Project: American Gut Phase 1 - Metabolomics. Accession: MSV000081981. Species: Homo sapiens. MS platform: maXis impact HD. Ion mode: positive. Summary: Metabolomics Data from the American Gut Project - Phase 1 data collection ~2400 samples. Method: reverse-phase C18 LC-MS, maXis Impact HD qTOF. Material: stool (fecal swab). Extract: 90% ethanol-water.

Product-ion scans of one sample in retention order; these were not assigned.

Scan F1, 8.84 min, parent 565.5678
87.044; 4,
117.087; 5,
157.103; 2,
166.121; 2,
175.157; 2,
215.144; 2,
215.174; 3,
219.209; 2,
247.829; 2,
273.141; 2,
273.185; 2,
273.700; 3,
281.298; 15,
282.279; 80,
283.284; 13,
285.255; 2,
298.274; 4,
299.306; 16,
309.327; 13,
310.311; 82,
311.315; 16,
327.338; 16,
328.341; 4,
363.260; 2,
563.377; 8,
563.522; 2,
563.555; 3,
565.567; 100

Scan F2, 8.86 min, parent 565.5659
81.030; 3,
83.089; 2,
113.102; 2,
115.078; 4,
117.091; 7,
226.899; 3,
273.186; 5,
281.292; 17,
282.240; 2,
282.279; 93,
283.285; 7,
299.308; 24,
300.310; 7,
309.285; 3,
309.326; 18,
310.311; 86,
311.316; 15,
312.312; 3,
327.332; 9,
328.342; 5,
484.305; 2,
506.456; 2,
547.560; 3,
561.343; 3,
563.360; 2,
563.489; 3,
563.530; 2,
565.568; 100

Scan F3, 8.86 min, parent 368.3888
108.089; 4,
125.131; 5,
172.170; 5,
175.144; 3,
175.158; 5,
183.190; 5,
184.169; 3,
184.188; 4,
200.199; 5,
225.161; 5,
242.247; 4,
242.288; 5,
269.110; 5,
302.118; 4,
339.038; 3,
349.253; 4,
349.346; 5,
366.373; 6,
368.389; 100

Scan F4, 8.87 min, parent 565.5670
97.996; 1,
110.105; 1,
117.089; 5,
132.945; 2,
151.111; 1,
153.088; 1,
175.128; 2,
186.121; 1,
204.154; 1,
215.146; 5,
273.169; 2,
281.296; 15,
282.279; 79,
283.247; 1,
283.284; 18,
299.305; 19,
300.309; 6,
309.325; 19,
310.310; 89,
311.313; 19,
312.318; 3,
313.200; 2,
327.340; 16,
328.341; 4,
329.332; 3,
545.352; 1,
563.510; 2,
565.567; 100

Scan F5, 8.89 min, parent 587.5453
83.084; 8,
85.100; 7,
89.058; 7,
104.078; 7,
114.099; 7,
169.103; 7,
171.100; 8,
215.170; 11,
224.965; 7,
231.159; 7,
233.172; 10,
252.269; 14,
263.242; 8,
264.272; 6,
302.224; 8,
306.274; 10,
318.146; 7,
334.238; 23,
335.241; 11,
348.263; 21,
350.241; 9,
352.252; 15,
526.403; 7,
550.520; 10,
558.007; 7,
584.457; 7,
585.474; 19,
587.552; 100

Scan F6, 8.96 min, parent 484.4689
87.046; 10,
109.098; 16,
111.120; 6,
115.074; 6,
117.089; 7,
152.056; 10,
183.169; 6,
192.902; 7,
204.163; 10,
229.158; 6,
246.010; 6,
266.281; 20,
267.287; 14,
284.294; 12,
285.298; 6,
302.303; 7,
315.279; 7,
339.175; 7,
439.400; 7,
441.057; 8,
448.455; 7,
454.379; 6,
466.463; 64,
467.466; 32,
481.548; 6,
482.408; 21,
482.475; 6,
484.469; 100

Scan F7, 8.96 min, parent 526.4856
81.068; 8,
83.087; 9,
86.062; 7,
164.086; 7,
187.144; 10,
190.898; 6,
199.173; 10,
204.183; 7,
224.245; 16,
225.071; 8,
236.194; 7,
236.238; 100,
254.236; 7,
270.244; 7,
278.254; 7,
312.296; 8,
327.211; 10,
383.097; 9,
478.458; 8,
490.463; 15,
491.465; 18,
508.470; 71,
509.503; 9,
523.330; 7,
523.478; 11,
524.333; 12,
524.415; 11,
524.827; 7

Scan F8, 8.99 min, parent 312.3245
99.041; 8,
209.096; 6,
211.182; 13,
237.236; 9,
239.097; 6,
252.272; 7,
268.208; 8,
268.295; 8,
294.311; 9,
296.327; 7,
310.308; 13,
312.327; 100

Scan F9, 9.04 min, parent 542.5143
87.041; 2,
95.083; 3,
123.114; 4,
238.253; 4,
240.263; 4,
252.265; 12,
253.214; 2,
254.246; 2,
254.288; 2,
256.260; 8,
266.285; 3,
268.263; 5,
270.159; 2,
270.280; 18,
271.283; 2,
283.272; 3,
288.290; 6,
312.289; 2,
506.499; 17,
507.495; 3,
522.497; 3,
524.504; 45,
525.505; 18,
526.508; 3,
539.517; 2,
540.502; 3,
540.528; 3,
542.515; 100

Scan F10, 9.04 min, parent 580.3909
81.030; 10,
117.092; 42,
123.116; 12,
141.129; 15,
175.141; 23,
186.127; 13,
227.195; 12,
233.178; 14,
255.231; 10,
266.284; 10,
267.169; 13,
280.265; 9,
282.284; 10,
284.293; 16,
299.311; 9,
302.213; 8,
408.421; 8,
496.330; 10,
554.882; 9,
564.535; 44,
565.523; 21,
565.569; 13,
577.365; 8,
577.388; 11,
577.427; 10,
578.409; 10,
578.494; 9,
580.389; 100

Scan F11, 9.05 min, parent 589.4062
81.031; 5,
117.092; 8,
137.131; 6,
159.105; 5,
175.135; 16,
191.115; 5,
233.136; 6,
251.034; 5,
252.264; 7,
262.204; 5,
315.236; 5,
334.242; 36,
335.248; 8,
348.263; 10,
352.249; 41,
353.255; 11,
366.268; 9,
501.135; 5,
531.257; 7,
557.995; 8,
559.021; 6,
572.468; 8,
586.529; 8,
587.306; 14,
587.414; 7,
587.488; 6,
587.549; 100,
589.400; 9

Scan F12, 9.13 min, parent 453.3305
95.084; 7,
98.979; 10,
121.098; 9,
134.070; 8,
157.118; 9,
187.036; 36,
191.100; 7,
259.180; 11,
287.151; 8,
302.797; 5,
313.255; 9,
364.139; 6,
374.408; 5,
393.221; 8,
423.348; 12,
450.420; 6,
451.221; 6,
451.341; 7,
451.405; 5,
453.331; 100

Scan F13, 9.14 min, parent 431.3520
95.085; 4,
98.983; 100,
119.088; 4,
147.077; 4,
149.061; 5,
151.079; 7,
163.109; 4,
165.055; 9,
167.069; 41,
168.075; 8,
179.073; 9,
179.104; 8,
193.084; 6,
200.154; 4,
207.094; 7,
227.123; 4,
235.129; 7,
249.148; 9,
259.137; 4,
276.199; 4,
279.186; 6,
329.152; 5,
339.273; 4,
413.362; 4,
428.715; 4,
429.282; 18,
429.321; 9,
431.353; 73

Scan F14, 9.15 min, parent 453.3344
83.079; 9,
87.042; 10,
98.983; 17,
107.088; 8,
133.106; 8,
134.994; 6,
137.094; 6,
155.015; 9,
165.169; 8,
177.111; 10,
187.037; 76,
188.036; 23,
205.044; 8,
206.044; 6,
221.131; 7,
239.232; 5,
250.869; 12,
253.118; 9,
281.078; 10,
283.102; 5,
298.169; 7,
313.253; 5,
315.093; 8,
393.162; 13,
423.329; 10,
435.362; 7,
451.264; 10,
453.330; 100

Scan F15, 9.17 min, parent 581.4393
227.200; 1,
228.204; 1,
280.262; 1,
281.282; 1,
578.388; 1,
579.450; 1,
579.546; 1,
581.439; 100

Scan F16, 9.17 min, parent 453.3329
86.095; 5,
98.983; 19,
120.964; 4,
155.083; 3,
159.115; 3,
183.018; 8,
187.037; 73,
188.033; 8,
205.044; 6,
283.166; 3,
285.021; 4,
308.799; 6,
344.983; 5,
411.267; 3,
434.428; 5,
435.284; 6,
451.374; 5,
451.468; 6,
453.335; 100

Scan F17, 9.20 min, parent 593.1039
81.032; 11,
108.082; 12,
115.072; 14,
117.091; 100,
161.020; 9,
175.132; 65,
185.125; 9,
186.070; 9,
186.126; 55,
205.096; 10,
215.135; 16,
215.164; 19,
233.172; 14,
234.172; 11,
244.163; 25,
281.049; 10,
291.216; 15,
310.310; 32,
311.326; 11,
327.335; 15,
330.158; 11,
334.239; 19,
336.235; 11,
352.247; 19,
572.475; 15,
573.477; 10,
590.469; 25,
591.491; 15

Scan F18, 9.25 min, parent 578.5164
81.067; 10,
87.043; 15,
101.058; 7,
145.045; 9,
175.135; 8,
193.153; 9,
221.189; 7,
222.974; 7,
228.206; 10,
231.762; 8,
244.086; 8,
250.263; 11,
264.271; 10,
265.258; 11,
280.911; 7,
282.277; 12,
295.212; 7,
299.301; 9,
310.296; 10,
317.293; 10,
327.273; 12,
346.954; 8,
440.183; 8,
479.252; 8,
575.410; 46,
576.420; 34,
576.500; 12,
578.517; 100

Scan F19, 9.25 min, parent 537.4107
86.040; 9,
87.042; 8,
91.054; 7,
100.082; 13,
142.024; 7,
167.141; 6,
179.172; 6,
198.912; 6,
202.869; 6,
209.013; 8,
257.266; 9,
268.265; 11,
281.294; 18,
282.280; 100,
283.281; 19,
284.249; 7,
284.814; 7,
299.301; 18,
363.174; 7,
372.096; 7,
382.294; 11,
448.730; 6,
458.247; 7,
467.200; 7,
505.743; 9,
534.509; 7,
535.460; 6,
537.417; 63

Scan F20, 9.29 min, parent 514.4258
82.066; 2,
109.102; 2,
110.051; 2,
122.102; 2,
128.069; 3,
137.099; 2,
156.177; 2,
166.088; 4,
167.066; 3,
227.193; 5,
236.239; 6,
237.197; 2,
237.238; 7,
254.245; 4,
256.265; 4,
265.270; 2,
270.274; 2,
388.263; 2,
434.417; 2,
454.406; 3,
456.517; 2,
475.486; 4,
493.486; 12,
494.477; 5,
496.415; 3,
511.474; 2,
512.499; 4,
514.426; 100

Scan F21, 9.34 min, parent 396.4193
81.067; 4,
83.084; 4,
97.064; 7,
109.061; 4,
116.104; 3,
125.130; 4,
173.134; 4,
178.118; 3,
185.129; 3,
200.192; 7,
201.158; 4,
215.180; 3,
236.118; 3,
256.264; 3,
295.242; 4,
322.173; 3,
379.345; 3,
394.205; 4,
396.420; 100

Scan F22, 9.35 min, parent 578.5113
87.044; 9,
97.101; 9,
113.132; 9,
125.093; 7,
175.133; 14,
213.108; 7,
224.988; 7,
256.232; 10,
282.276; 19,
291.234; 7,
299.308; 6,
310.315; 11,
311.327; 9,
324.322; 7,
409.383; 6,
411.241; 7,
427.262; 10,
435.248; 8,
458.409; 12,
516.331; 7,
552.707; 6,
559.277; 7,
575.378; 39,
575.418; 45,
575.513; 10,
576.369; 13,
576.424; 31,
578.516; 100

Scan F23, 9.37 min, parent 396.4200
84.077; 3,
89.056; 3,
97.066; 5,
109.070; 2,
110.106; 3,
125.133; 5,
127.000; 1,
158.126; 2,
168.133; 1,
200.201; 3,
228.227; 3,
229.129; 2,
248.049; 2,
269.178; 1,
324.317; 2,
377.326; 2,
392.360; 1,
394.305; 2,
396.421; 100

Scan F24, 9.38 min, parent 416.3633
81.063; 8,
113.128; 5,
119.085; 22,
145.105; 16,
146.101; 6,
150.069; 20,
151.073; 94,
152.077; 13,
155.082; 7,
163.067; 6,
163.112; 7,
164.084; 5,
173.090; 6,
176.089; 6,
177.087; 16,
191.103; 5,
192.138; 5,
215.183; 6,
218.135; 5,
220.038; 4,
243.170; 6,
246.205; 6,
335.298; 5,
341.282; 8,
342.284; 9,
414.299; 13,
414.374; 13,
416.366; 100

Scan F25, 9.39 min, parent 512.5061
95.083; 7,
128.067; 9,
133.082; 7,
133.103; 7,
176.970; 7,
177.119; 9,
183.216; 7,
238.248; 9,
240.277; 10,
242.250; 39,
252.269; 24,
253.265; 7,
256.168; 6,
256.260; 10,
270.279; 33,
272.270; 7,
288.290; 12,
368.741; 7,
369.356; 9,
435.857; 7,
476.480; 12,
477.481; 10,
482.211; 6,
494.492; 100,
495.381; 8,
495.493; 25,
496.513; 9,
512.503; 91

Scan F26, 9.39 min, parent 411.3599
95.084; 8,
105.069; 8,
109.066; 6,
147.117; 8,
151.076; 19,
157.096; 7,
158.190; 6,
161.133; 8,
163.147; 7,
187.149; 6,
191.145; 7,
199.169; 6,
211.147; 8,
217.197; 8,
223.076; 10,
233.228; 6,
242.284; 7,
256.258; 8,
300.223; 7,
309.249; 8,
339.279; 6,
352.202; 6,
367.272; 7,
394.295; 7,
395.221; 8,
409.231; 11,
409.409; 8,
411.363; 100

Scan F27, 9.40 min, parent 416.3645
95.085; 2,
107.051; 4,
116.058; 3,
119.087; 2,
123.080; 6,
124.084; 3,
137.067; 3,
150.067; 17,
151.076; 69,
152.080; 6,
153.082; 3,
161.135; 2,
162.061; 2,
163.075; 5,
163.112; 2,
164.089; 2,
165.025; 3,
177.089; 10,
191.106; 15,
192.111; 2,
194.032; 4,
205.119; 6,
216.191; 2,
401.177; 2,
414.286; 3,
414.374; 5,
414.699; 2,
416.366; 100

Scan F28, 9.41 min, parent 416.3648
76.038; 1,
83.085; 2,
111.118; 2,
114.142; 1,
119.083; 3,
120.087; 1,
122.071; 2,
135.078; 2,
145.104; 1,
149.096; 1,
150.065; 9,
151.074; 68,
152.080; 13,
153.082; 1,
165.088; 2,
177.089; 5,
190.136; 1,
191.107; 17,
192.107; 3,
205.122; 7,
212.128; 2,
219.138; 3,
314.303; 2,
364.894; 2,
373.312; 3,
414.301; 4,
414.369; 2,
416.366; 100

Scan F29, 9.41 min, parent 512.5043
97.101; 4,
109.101; 4,
114.132; 4,
187.153; 4,
228.230; 7,
238.249; 11,
240.266; 4,
242.245; 20,
243.251; 5,
252.266; 12,
253.259; 4,
256.262; 14,
270.279; 39,
271.284; 8,
274.277; 5,
283.275; 4,
284.292; 14,
288.287; 7,
341.087; 4,
427.264; 5,
465.381; 5,
471.336; 4,
477.495; 7,
494.426; 6,
494.492; 100,
495.495; 32,
510.408; 5,
512.504; 72

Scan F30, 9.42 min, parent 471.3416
104.992; 100,
115.070; 32,
125.132; 27,
152.076; 28,
153.053; 22,
165.093; 31,
167.109; 54,
206.822; 36,
231.141; 31,
231.196; 39,
285.259; 24,
336.996; 49,
411.297; 28,
411.329; 24,
412.324; 41,
428.382; 57,
428.960; 24,
468.548; 27,
468.847; 36,
469.305; 36,
469.553; 28

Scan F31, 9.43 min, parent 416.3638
99.896; 2,
111.116; 2,
113.131; 2,
117.068; 2,
119.083; 3,
123.085; 3,
135.081; 3,
140.992; 2,
141.159; 2,
147.117; 2,
149.093; 2,
150.068; 5,
151.074; 51,
152.078; 12,
162.066; 2,
163.074; 6,
164.082; 3,
177.088; 4,
179.105; 3,
191.107; 17,
205.122; 3,
211.152; 2,
231.178; 2,
296.325; 2,
396.420; 2,
401.744; 2,
414.295; 7,
416.363; 100

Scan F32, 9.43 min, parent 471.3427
87.042; 39,
95.087; 34,
104.991; 100,
116.990; 19,
171.119; 53,
201.073; 26,
233.175; 22,
254.156; 24,
281.210; 27,
393.321; 21,
395.369; 21,
428.378; 47,
443.071; 26,
450.434; 49,
451.382; 40,
468.282; 22,
468.341; 21,
468.374; 32,
469.225; 29,
469.334; 25

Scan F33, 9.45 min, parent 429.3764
77.889; 5,
127.110; 7,
129.072; 5,
143.086; 5,
147.072; 5,
149.094; 10,
149.129; 5,
163.111; 12,
165.090; 61,
177.093; 5,
177.125; 5,
189.124; 5,
189.174; 6,
190.098; 5,
192.079; 5,
199.110; 5,
205.122; 7,
206.132; 12,
247.171; 5,
255.227; 5,
305.210; 5,
317.242; 7,
358.241; 5,
385.331; 5,
414.293; 10,
427.243; 6,
427.302; 77,
429.372; 100

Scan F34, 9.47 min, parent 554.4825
76.037; 35,
85.105; 10,
87.044; 24,
123.117; 12,
196.816; 13,
219.209; 16,
237.221; 20,
252.271; 15,
264.268; 75,
265.273; 12,
268.263; 34,
269.261; 12,
270.277; 13,
282.285; 32,
286.275; 23,
299.060; 13,
300.288; 11,
312.255; 89,
313.256; 17,
326.269; 23,
330.263; 32,
518.499; 36,
519.505; 12,
536.500; 100,
537.512; 20,
538.523; 41,
543.507; 12,
551.632; 13

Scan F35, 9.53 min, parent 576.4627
88.029; 4,
143.927; 4,
148.119; 5,
149.133; 4,
171.063; 3,
175.031; 5,
192.966; 4,
228.122; 4,
229.047; 3,
283.110; 4,
283.261; 6,
287.252; 4,
297.281; 4,
312.302; 4,
335.233; 5,
350.211; 3,
488.273; 5,
517.434; 6,
527.343; 4,
553.524; 4,
558.497; 3,
573.368; 12,
573.525; 3,
573.901; 3,
574.379; 10,
574.487; 6,
574.871; 3,
576.460; 100

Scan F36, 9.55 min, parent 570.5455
97.101; 3,
114.084; 1,
137.132; 2,
178.174; 1,
246.896; 1,
266.283; 18,
267.284; 3,
268.266; 5,
284.294; 17,
285.262; 1,
285.297; 5,
286.274; 2,
302.300; 4,
303.310; 2,
308.302; 2,
517.517; 2,
534.520; 10,
535.530; 4,
551.515; 2,
552.537; 48,
553.425; 2,
553.537; 19,
554.545; 3,
567.494; 1,
567.574; 4,
568.402; 3,
568.576; 2,
570.546; 100

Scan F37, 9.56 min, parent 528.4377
100.138; 4,
147.117; 4,
148.073; 5,
190.903; 6,
190.966; 6,
203.183; 5,
206.087; 5,
227.212; 4,
240.257; 6,
252.270; 10,
256.266; 6,
264.047; 5,
264.268; 11,
265.270; 16,
301.301; 5,
327.203; 6,
328.202; 4,
483.289; 4,
490.475; 4,
507.505; 21,
508.500; 6,
525.184; 5,
525.287; 14,
525.521; 5,
525.862; 5,
526.271; 5,
526.319; 6,
528.443; 100

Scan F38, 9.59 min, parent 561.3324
96.082; 5,
125.090; 5,
131.085; 5,
136.117; 5,
147.115; 4,
158.104; 4,
193.084; 5,
227.203; 12,
245.141; 6,
248.166; 5,
262.249; 6,
263.252; 9,
264.254; 9,
266.287; 4,
268.303; 5,
280.264; 5,
282.278; 14,
310.310; 8,
357.288; 4,
459.094; 4,
461.487; 6,
515.318; 16,
556.328; 5,
558.405; 8,
558.477; 6,
559.381; 77,
559.519; 14,
561.326; 100

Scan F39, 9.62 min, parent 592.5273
89.060; 3,
131.089; 3,
184.929; 4,
229.201; 4,
282.319; 3,
309.280; 2,
310.308; 9,
312.291; 5,
322.322; 4,
355.068; 4,
375.146; 4,
409.292; 4,
441.849; 5,
489.304; 4,
530.418; 3,
533.328; 4,
535.250; 3,
589.190; 2,
589.353; 4,
589.432; 3,
589.526; 4,
589.555; 4,
590.359; 5,
590.426; 3,
590.479; 3,
590.518; 3,
592.531; 100

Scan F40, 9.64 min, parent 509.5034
87.043; 4,
95.085; 5,
119.007; 5,
123.117; 5,
147.036; 6,
197.155; 5,
226.215; 24,
227.174; 8,
249.223; 4,
253.263; 33,
254.248; 52,
255.221; 10,
268.262; 5,
271.271; 13,
281.294; 19,
282.213; 5,
282.279; 64,
283.279; 9,
284.296; 5,
299.314; 19,
300.316; 6,
310.309; 5,
342.160; 5,
465.377; 5,
469.365; 7,
506.530; 5,
507.321; 7,
509.504; 100

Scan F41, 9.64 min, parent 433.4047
85.102; 3,
98.983; 100,
111.040; 2,
116.994; 17,
131.124; 2,
163.113; 2,
165.094; 2,
167.073; 2,
177.089; 2,
186.105; 2,
203.046; 2,
207.100; 1,
217.130; 1,
242.293; 2,
267.165; 5,
276.198; 2,
324.288; 2,
430.374; 1,
431.233; 1,
431.268; 2,
431.346; 2,
433.402; 25

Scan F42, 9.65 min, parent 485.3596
81.069; 6,
86.062; 7,
100.073; 6,
101.056; 11,
119.008; 39,
135.115; 7,
195.130; 8,
203.074; 7,
209.022; 5,
232.133; 7,
232.213; 5,
283.170; 5,
313.272; 6,
353.097; 4,
389.110; 8,
396.034; 10,
412.372; 9,
425.394; 5,
465.302; 6,
465.342; 7,
482.263; 8,
482.815; 5,
483.252; 15,
483.384; 14,
483.423; 6,
483.488; 4,
485.353; 100

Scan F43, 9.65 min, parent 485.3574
83.082; 4,
100.985; 4,
104.988; 4,
119.008; 16,
166.013; 5,
202.166; 4,
223.128; 5,
247.173; 3,
254.288; 4,
273.233; 3,
313.262; 3,
351.166; 2,
355.123; 3,
386.375; 2,
424.337; 3,
428.395; 3,
467.021; 4,
467.774; 2,
482.245; 4,
482.336; 3,
482.426; 3,
483.344; 6,
483.371; 8,
485.357; 100

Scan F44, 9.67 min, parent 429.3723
105.069; 2,
109.101; 3,
117.066; 2,
134.166; 2,
163.110; 5,
164.083; 9,
165.091; 58,
165.159; 2,
166.094; 10,
168.083; 3,
177.090; 5,
179.114; 3,
187.113; 3,
191.104; 5,
197.130; 2,
205.120; 11,
219.137; 8,
233.153; 4,
275.200; 4,
303.231; 4,
317.243; 2,
331.252; 3,
387.327; 2,
411.357; 3,
414.350; 2,
427.256; 2,
427.302; 40,
429.374; 100

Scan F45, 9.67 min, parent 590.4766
119.027; 3,
152.059; 5,
163.035; 7,
183.089; 4,
189.134; 7,
190.898; 3,
197.110; 3,
252.265; 6,
309.322; 5,
310.303; 8,
313.183; 4,
327.349; 6,
394.203; 4,
395.388; 3,
427.938; 4,
475.310; 4,
546.348; 4,
558.424; 5,
582.965; 5,
587.429; 9,
587.492; 7,
587.548; 18,
588.389; 7,
588.432; 7,
588.552; 10,
588.854; 6,
588.893; 11,
590.479; 100

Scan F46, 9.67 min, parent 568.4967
76.038; 35,
107.089; 10,
115.073; 19,
135.119; 13,
189.924; 11,
227.208; 30,
266.288; 22,
282.279; 100,
283.272; 15,
284.293; 34,
300.302; 17,
309.331; 14,
310.310; 46,
311.315; 13,
313.321; 14,
326.269; 84,
327.273; 14,
327.344; 14,
344.276; 35,
345.294; 13,
534.522; 13,
547.522; 28,
551.535; 12,
552.540; 56,
553.534; 11,
565.554; 30,
566.479; 13,
566.550; 31

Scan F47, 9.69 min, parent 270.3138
113.129; 5,
156.010; 3,
159.092; 4,
254.242; 5,
270.317; 100

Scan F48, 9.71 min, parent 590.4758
119.081; 4,
178.119; 3,
180.092; 3,
233.168; 4,
236.229; 4,
247.180; 5,
248.980; 5,
263.106; 4,
310.320; 13,
322.186; 4,
327.325; 3,
348.240; 11,
366.257; 4,
383.267; 4,
400.391; 4,
489.116; 6,
509.281; 3,
543.361; 3,
572.537; 3,
580.420; 3,
587.415; 14,
587.536; 24,
587.626; 3,
588.380; 7,
588.410; 8,
588.559; 8,
588.892; 5,
590.483; 100

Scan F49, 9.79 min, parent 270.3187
85.100; 54,
113.125; 77,
189.116; 64,
209.202; 100,
230.134; 85,
254.245; 82

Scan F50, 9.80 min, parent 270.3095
85.100; 100

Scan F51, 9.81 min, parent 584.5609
95.089; 4,
110.973; 3,
159.135; 2,
171.062; 2,
175.131; 2,
218.127; 2,
256.126; 3,
268.267; 5,
268.301; 7,
269.295; 2,
280.297; 19,
298.310; 25,
299.314; 3,
316.323; 5,
340.319; 3,
341.329; 3,
541.685; 3,
548.543; 9,
549.544; 4,
563.557; 2,
565.510; 2,
566.544; 26,
567.554; 17,
568.554; 2,
582.314; 4,
582.375; 9,
582.547; 2,
584.565; 100
